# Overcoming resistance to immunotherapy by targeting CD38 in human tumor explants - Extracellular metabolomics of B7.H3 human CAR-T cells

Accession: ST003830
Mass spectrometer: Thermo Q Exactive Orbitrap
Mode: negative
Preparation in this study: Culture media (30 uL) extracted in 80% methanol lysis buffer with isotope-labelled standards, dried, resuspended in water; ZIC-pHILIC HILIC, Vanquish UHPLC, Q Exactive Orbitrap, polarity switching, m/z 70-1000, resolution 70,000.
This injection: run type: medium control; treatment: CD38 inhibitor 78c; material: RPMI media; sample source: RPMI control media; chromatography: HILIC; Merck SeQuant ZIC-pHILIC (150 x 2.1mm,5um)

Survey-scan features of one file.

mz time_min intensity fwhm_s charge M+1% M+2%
290.056 8.58 1.1e6 7 - - -
233.047 8.58 8.3e5 9 - - -
135.038 8.58 7.9e5 10 - - -
355.051 8.58 7.2e5 25 - - -
76.763 8.58 5.3e5 9 - - -
189.021 8.58 5.3e5 14 - - -
323.042 8.58 5.2e5 6 - - -
347.042 8.58 4.9e5 13 - - -
305.032 8.58 4.9e5 14 - - -
135.047 8.58 4.8e5 7 - - -
383.026 8.58 4.4e5 8 - - -
293.068 8.60 2.2e6 10 - - -
315.092 8.60 2.1e6 7 - - -
220.983 8.60 1.3e6 14 - - -
363.037 8.60 1.3e6 7 - - -
386.089 8.60 1.1e6 7 - - -
414.084 8.60 1.0e6 5 - - -
369.013 8.60 9.6e5 8 - - -
419.066 8.60 9.3e5 8 - - -
161.026 8.60 7.9e5 9 - - -
134.988 8.60 6.8e5 8 - - -
247.062 8.60 6.4e5 9 - - -
246.056 8.60 6.0e5 23 - - -
222.980 8.60 4.4e5 9 - - -
187.041 8.60 3.4e5 7 - - -
495.096 8.62 1.3e6 5 - - -
185.009 8.62 1.3e6 8 - - -
449.074 8.62 1.1e6 7 - - -
447.060 8.62 1.0e6 6 - - -
531.136 8.62 1.0e6 5 - - -
467.101 8.62 8.9e5 6 - - -
165.049 8.62 7.3e5 6 - - -
228.993 8.64 2.1e6 7 - - -
189.040 8.64 2.1e6 13 - - -
369.120 8.64 1.7e6 7 - - -
217.017 8.64 1.3e6 5 - - -
235.045 8.64 1.2e6 8 - - -
245.043 8.64 1.2e6 20 - - -
215.066 8.64 1.1e6 10 - - -
449.029 8.64 1.1e6 5 - - -
511.127 8.64 1.0e6 5 - - -
213.051 8.64 7.9e5 7 - - -
263.040 8.64 7.7e5 5 - - -
160.025 8.64 7.6e5 6 - - -
275.088 8.64 6.6e5 24 - - -
391.068 8.64 6.5e5 6 - - -
427.052 8.64 5.2e5 6 - - -
127.999 8.64 5.2e5 6 - - -
331.067 8.64 4.3e5 8 - - -
265.055 8.64 4.0e5 10 - - -
262.056 8.66 1.8e6 7 - - -
156.030 8.66 1.3e6 15 - - -
539.121 8.66 1.1e6 6 - - -
507.054 8.66 8.7e5 7 - - -
216.050 8.66 8.5e5 5 - - -
447.031 8.66 7.6e5 7 - - -
185.056 8.66 6.2e5 6 - - -
248.077 8.66 5.9e5 10 - - -
470.081 8.66 5.5e5 6 - - -
307.082 8.66 4.6e5 9 - - -
183.041 8.66 4.5e5 5 - - -
138.875 8.66 4.5e5 8 - - -
175.024 8.66 4.1e5 9 - - -
547.166 8.66 4.0e5 6 - - -
136.877 8.66 3.8e5 10 - - -
123.008 8.66 2.8e5 8 - - -
261.071 8.68 2.1e6 13 - - -
318.010 8.68 2.0e6 11 - - -
275.053 8.68 1.3e6 18 - - -
282.033 8.68 1.2e6 10 - - -
279.071 8.68 1.2e6 13 - - -
317.062 8.68 1.1e6 8 - - -
471.078 8.68 1.0e6 8 - - -
227.067 8.68 9.2e5 14 - - -
108.902 8.68 5.8e5 18 - - -
247.009 8.68 4.4e5 8 - - -
257.030 8.68 4.0e5 13 - - -
232.045 8.68 3.3e5 8 - - -
200.019 8.70 2.4e6 10 - - -
217.082 8.70 1.5e6 11 - - -
309.045 8.70 8.6e5 17 - - -
126.019 8.70 6.0e5 19 - - -
203.103 8.70 6.0e5 9 - - -
405.078 8.70 5.5e5 11 - - -
230.066 8.70 4.3e5 6 - - -
403.081 8.71 2.2e6 23 - - -
228.064 8.71 1.1e6 22 - - -
292.103 8.71 6.7e5 10 - - -
334.066 8.71 6.2e5 10 - - -
402.085 8.71 6.0e5 15 - - -
359.119 8.71 3.8e5 8 - - -
320.061 8.73 2.4e6 11 - - -
326.064 8.73 2.4e6 11 - - -
128.029 8.73 7.6e5 11 - - -
292.066 8.73 5.9e5 10 - - -
356.039 8.73 5.9e5 7 - - -
232.924 8.73 4.4e5 8 - - -
284.124 8.73 3.8e5 6 - - -
189.051 8.75 2.4e6 16 - - -
130.889 8.75 1.1e6 11 - - -
145.005 8.75 1.0e6 7 - - -
178.051 8.75 9.5e5 18 - - -
145.023 8.75 8.7e5 10 - - -
154.998 8.75 8.5e5 26 - - -
291.035 8.75 7.6e5 6 - - -
269.087 8.75 7.1e5 8 - - -
110.024 8.75 3.3e5 9 - - -
285.025 8.77 2.3e6 11 - - -
112.999 8.77 1.7e6 17 - - -
138.019 8.77 1.2e6 15 - - -
332.067 8.77 1.2e6 9 - - -
273.072 8.77 1.0e6 21 - - -
145.060 8.77 9.5e5 9 - - -
215.011 8.77 6.9e5 13 - - -
286.911 8.77 5.9e5 8 - - -
153.019 8.77 3.8e5 9 - - -
196.985 8.79 2.3e6 11 - - -
208.934 8.79 1.8e6 13 - - -
367.068 8.79 1.6e6 8 - - -
222.991 8.79 1.2e6 7 - - -
361.006 8.79 9.3e5 19 - - -
162.842 8.79 9.0e5 7 - - -
210.932 8.79 8.7e5 8 - - -
128.892 8.79 8.2e5 19 - - -
349.058 8.79 7.1e5 7 - - -
164.839 8.79 6.1e5 5 - - -
214.013 8.79 4.9e5 10 - - -
110.899 8.79 4.1e5 9 - - -
157.014 8.79 3.4e5 10 - - -
94.925 8.81 2.0e6 29 - - -
275.040 8.81 1.5e6 24 - - -
160.025 8.81 1.2e6 11 - - -
129.055 8.81 1.2e6 22 - - -
233.043 8.81 1.1e6 16 - - -
234.061 8.81 1.1e6 21 - - -
363.037 8.81 9.3e5 8 - - -
280.049 8.81 8.6e5 11 - - -
296.077 8.81 4.9e5 10 - - -
395.095 8.81 4.3e5 13 - - -
277.050 8.81 3.9e5 10 - - -
214.950 8.83 1.9e6 18 - - -
176.042 8.83 1.4e6 11 - - -
534.217 8.83 9.6e5 14 3 86 -
241.029 8.83 8.4e5 16 - - -
198.982 8.83 7.8e5 9 - - -
112.988 8.83 7.0e5 8 - - -
134.045 8.83 5.9e5 8 - - -
134.865 8.83 5.6e5 8 - - -
137.024 8.83 4.8e5 13 - - -
88.004 8.85 2.4e6 25 - - -
187.024 8.85 1.7e6 11 - - -
214.049 8.85 1.7e6 22 - - -
159.030 8.85 1.1e6 33 - - -
74.025 8.85 8.7e5 14 - - -
144.030 8.85 6.9e5 7 - - -
178.975 8.85 6.4e5 11 - - -
174.045 8.87 2.1e6 11 - - -
192.066 8.87 1.8e6 17 - - -
112.015 8.87 1.3e6 10 - - -
142.051 8.87 1.2e6 25 - - -
857.351 8.87 1.1e6 14 2 73 -
237.061 8.87 1.0e6 17 - - -
102.019 8.87 7.7e5 16 - - -
153.030 8.87 6.5e5 14 - - -
125.001 8.87 5.5e5 11 - - -
128.038 8.89 2.4e6 10 - - -
166.009 8.89 1.4e6 15 - - -
231.050 8.89 1.2e6 13 - - -
116.035 8.89 1.2e6 18 - - -
216.944 8.89 7.3e5 24 - - -
217.118 8.89 5.1e5 14 - - -
170.045 8.89 4.8e5 8 - - -
323.061 8.91 2.8e6 32 - - -
242.051 8.91 2.1e6 11 - - -
305.051 8.91 1.6e6 33 - - -
72.943 8.91 1.5e6 11 - - -
291.071 8.91 1.5e6 9 - - -
123.061 8.91 1.5e6 11 - - -
201.051 8.91 1.4e6 8 - - -
155.059 8.91 1.4e6 13 - - -
237.124 8.91 1.1e6 18 - - -
158.045 8.91 1.1e6 18 - - -
351.121 8.91 9.9e5 19 - - -
183.006 8.91 9.9e5 13 - - -
334.125 8.91 9.0e5 16 - - -
166.038 8.91 8.5e5 9 - - -
146.045 8.91 7.8e5 9 - - -
114.019 8.91 6.1e5 23 - - -
130.957 8.91 4.4e5 17 - - -
152.035 8.91 4.2e5 33 - - -
128.073 8.91 3.8e5 11 - - -
242.079 8.92 1.9e6 14 - - -
439.148 8.92 1.9e6 13 - - -
292.072 8.92 1.9e6 13 - - -
801.834 8.92 1.8e6 13 2 83 -
199.019 8.92 1.8e6 21 - - -
291.083 8.92 1.1e6 16 - - -
263.096 8.92 1.1e6 14 - - -
128.030 8.92 1.1e6 14 - - -
111.008 8.92 1.1e6 23 - - -
110.072 8.92 1.0e6 9 - - -
70.946 8.92 8.1e5 7 - - -
153.019 8.92 5.1e5 6 - - -
140.035 8.92 4.1e5 36 - - -
176.056 8.94 1.7e6 11 - - -
212.020 8.94 1.3e6 15 - - -
190.039 8.94 7.4e5 11 - - -
559.132 8.94 6.2e5 9 - - -
165.031 8.96 2.6e6 10 - - -
228.993 8.96 2.2e6 11 - - -
391.087 8.96 1.8e6 11 - - -
214.947 8.96 1.4e6 22 - - -
194.049 8.96 1.3e6 8 - - -
168.024 8.96 1.2e6 8 - - -
343.041 8.96 9.9e5 8 - - -
144.066 8.96 6.3e5 25 - - -
139.051 8.96 5.8e5 13 - - -
276.072 8.96 5.7e5 21 - - -
136.891 8.96 4.3e5 7 - - -
155.011 8.98 1.0e6 26 - - -
165.052 8.98 9.7e5 10 - - -
162.077 8.98 9.5e5 10 - - -
164.983 8.98 9.2e5 11 - - -
318.009 8.98 8.4e5 10 - - -
151.026 8.98 7.8e5 17 - - -
316.025 8.98 7.5e5 16 - - -
202.072 8.98 4.6e5 6 - - -
197.807 9.00 2.3e6 14 - - -
364.056 9.00 1.5e6 13 - - -
337.105 9.00 1.2e6 7 - - -
84.951 9.00 8.9e5 15 - - -
343.089 9.00 6.8e5 9 - - -
191.036 9.00 5.6e5 8 - - -
179.019 9.00 4.8e5 21 - - -
269.013 9.02 2.6e6 10 - - -
95.013 9.02 1.8e6 5 - - -
309.062 9.02 1.5e6 7 - - -
331.088 9.02 1.3e6 8 - - -
199.804 9.02 1.2e6 15 - - -
387.059 9.02 9.6e5 9 - - -
92.047 9.02 8.9e5 8 - - -
373.044 9.02 8.3e5 8 - - -
180.066 9.02 5.4e5 29 - - -
213.016 9.02 4.6e5 11 - - -
91.740 9.02 4.1e5 24 - - -
88.274 9.02 3.6e5 10 - - -
84.009 9.04 1.3e6 46 - - -
368.087 9.04 1.1e6 6 - - -
335.042 9.04 9.4e5 10 - - -
298.113 9.04 6.7e5 13 - - -
155.035 9.04 4.5e5 21 - - -
148.043 9.04 4.0e5 31 - - -
310.114 9.06 2.6e6 11 - - -
345.103 9.06 2.4e6 9 - - -
222.998 9.06 1.7e6 8 - - -
195.810 9.06 1.7e6 14 - - -
112.051 9.06 1.3e6 23 - - -
165.016 9.06 1.0e6 7 - - -
371.099 9.06 9.6e5 6 - - -
336.062 9.06 9.3e5 10 - - -
172.061 9.06 9.2e5 15 - - -
217.083 9.06 5.9e5 10 - - -
310.123 9.06 4.2e5 6 - - -
407.083 9.06 4.1e5 11 - - -
114.056 9.08 2.6e6 44 - - -
527.122 9.08 2.0e6 7 - - -
532.155 9.08 1.9e6 13 - - -
540.141 9.08 1.9e6 17 - - -
264.072 9.08 1.4e6 14 - - -
293.051 9.08 1.2e6 31 - - -
449.077 9.08 1.2e6 10 - - -
526.125 9.08 1.1e6 7 - - -
385.115 9.08 9.1e5 15 - - -
268.103 9.08 7.9e5 9 - - -
324.065 9.08 6.3e5 13 - - -
122.061 9.08 5.9e5 10 - - -
431.066 9.08 5.4e5 10 - - -
235.045 9.10 2.6e6 25 - - -
493.100 9.10 1.9e6 15 - - -
367.069 9.10 1.7e6 23 - - -
164.071 9.10 1.4e6 26 - - -
115.040 9.10 1.1e6 21 - - -
72.017 9.10 9.8e5 15 - - -
176.071 9.10 9.5e5 19 - - -
341.108 9.10 6.5e5 9 - - -
165.063 9.10 4.6e5 11 - - -
268.067 9.10 4.1e5 9 - - -
88.012 9.10 3.7e5 9 - - -
457.062 9.10 3.7e5 17 - - -
249.024 9.12 1.4e6 14 - - -
194.045 9.12 7.5e5 9 - - -
295.007 9.12 6.9e5 10 - - -
116.972 9.12 5.7e5 8 - - -
366.072 9.12 5.3e5 17 - - -
107.035 9.12 4.8e5 10 - - -
181.071 9.13 1.4e6 14 - - -
112.040 9.13 7.0e5 29 - - -
255.071 9.13 6.6e5 9 - - -
492.103 9.13 5.1e5 8 - - -
427.060 9.13 4.2e5 6 - - -
171.041 9.13 3.8e5 19 - - -
246.061 9.13 3.6e5 18 - - -
262.064 9.13 3.5e5 17 - - -
293.009 9.15 1.6e6 13 - - -
425.063 9.15 1.3e6 10 - - -
141.017 9.15 9.8e5 9 - - -
233.043 9.15 7.6e5 8 - - -
177.040 9.15 7.1e5 18 - - -
153.017 9.15 6.4e5 13 - - -
110.024 9.15 6.2e5 36 - - -
494.102 9.15 5.1e5 9 - - -
351.092 9.15 4.8e5 13 - - -
239.022 9.15 4.4e5 9 - - -
368.072 9.15 4.4e5 10 - - -
178.072 9.15 4.1e5 13 - - -
239.076 9.15 4.1e5 13 - - -
223.045 9.15 3.4e5 14 - - -
176.038 9.15 3.4e5 8 - - -
394.079 9.15 2.9e5 13 - - -
249.061 9.15 2.6e5 13 - - -
73.029 9.17 1.9e6 15 - - -
265.056 9.17 1.9e6 13 - - -
97.029 9.17 1.7e6 19 - - -
317.024 9.17 1.3e6 10 - - -
205.052 9.17 1.3e6 21 - - -
72.993 9.17 1.3e6 11 - - -
118.980 9.17 1.3e6 11 - - -
335.061 9.17 1.2e6 13 - - -
330.051 9.17 1.2e6 15 - - -
255.232 9.17 9.0e5 190 - - -
282.033 9.17 8.9e5 15 - - -
127.040 9.17 8.6e5 11 - - -
221.012 9.17 4.6e5 13 - - -
483.091 9.17 4.4e5 9 - - -
167.035 9.17 4.0e5 10 - - -
215.119 9.17 3.9e5 7 - - -
559.132 9.17 3.3e5 7 - - -
362.089 9.17 2.7e5 15 - - -
169.061 9.17 2.5e5 5 - - -
151.984 9.19 1.2e6 11 - - -
148.991 9.19 1.0e6 13 - - -
86.033 9.19 5.5e5 16 - - -
207.050 9.19 4.0e5 9 - - -
139.040 9.19 4.0e5 16 - - -
81.034 9.19 3.5e5 10 - - -
285.025 9.19 3.3e5 11 - - -
248.077 9.19 3.1e5 17 - - -
546.171 9.21 1.7e6 13 - - -
395.099 9.21 1.3e6 9 - - -
155.994 9.21 1.3e6 7 - - -
445.082 9.21 1.2e6 8 - - -
123.008 9.21 6.4e5 57 - - -
511.110 9.21 5.9e5 13 - - -
351.110 9.21 5.3e5 9 - - -
145.050 9.21 4.6e5 33 - - -
471.078 9.21 4.5e5 11 - - -
307.047 9.21 4.0e5 24 - - -
449.110 9.21 3.9e5 9 - - -
444.085 9.21 3.8e5 7 - - -
377.072 9.21 3.8e5 11 - - -
204.056 9.21 3.6e5 10 - - -
173.045 9.21 3.6e5 11 - - -
189.051 9.21 3.6e5 18 - - -
278.980 9.21 3.5e5 14 - - -
303.035 9.21 3.3e5 13 - - -
138.056 9.21 3.2e5 23 - - -
394.103 9.21 3.0e5 9 - - -
321.079 9.23 1.2e6 15 - - -
227.103 9.23 9.5e5 10 - - -
141.019 9.23 9.4e5 26 - - -
435.077 9.23 7.9e5 24 - - -
391.068 9.23 7.6e5 11 - - -
381.084 9.23 7.3e5 19 - - -
348.074 9.23 5.4e5 23 - - -
397.079 9.23 4.8e5 16 - - -
453.105 9.23 4.8e5 11 - - -
164.028 9.23 4.0e5 17 - - -
206.066 9.23 3.1e5 6 - - -
162.056 9.23 2.7e5 8 - - -
346.991 9.23 2.5e5 8 - - -
245.030 9.25 2.1e6 21 - - -
535.155 9.25 1.0e6 10 - - -
227.064 9.25 8.0e5 8 - - -
395.083 9.25 7.8e5 13 - - -
371.071 9.25 5.4e5 9 - - -
137.024 9.25 4.5e5 16 - - -
335.094 9.25 3.8e5 11 - - -
381.073 9.25 3.7e5 11 - - -
360.011 9.25 3.4e5 15 - - -
539.121 9.25 3.1e5 7 - - -
495.163 9.27 1.9e6 7 1 18 -
109.040 9.27 1.9e6 6 - - -
481.163 9.27 1.6e6 10 - - -
361.006 9.27 1.2e6 11 - - -
239.064 9.27 1.2e6 9 - - -
175.061 9.27 1.1e6 8 - - -
145.051 9.27 1.1e6 10 - - -
459.169 9.27 1.0e6 10 1 30 -
205.017 9.27 1.0e6 11 - - -
300.119 9.27 9.1e5 13 - - -
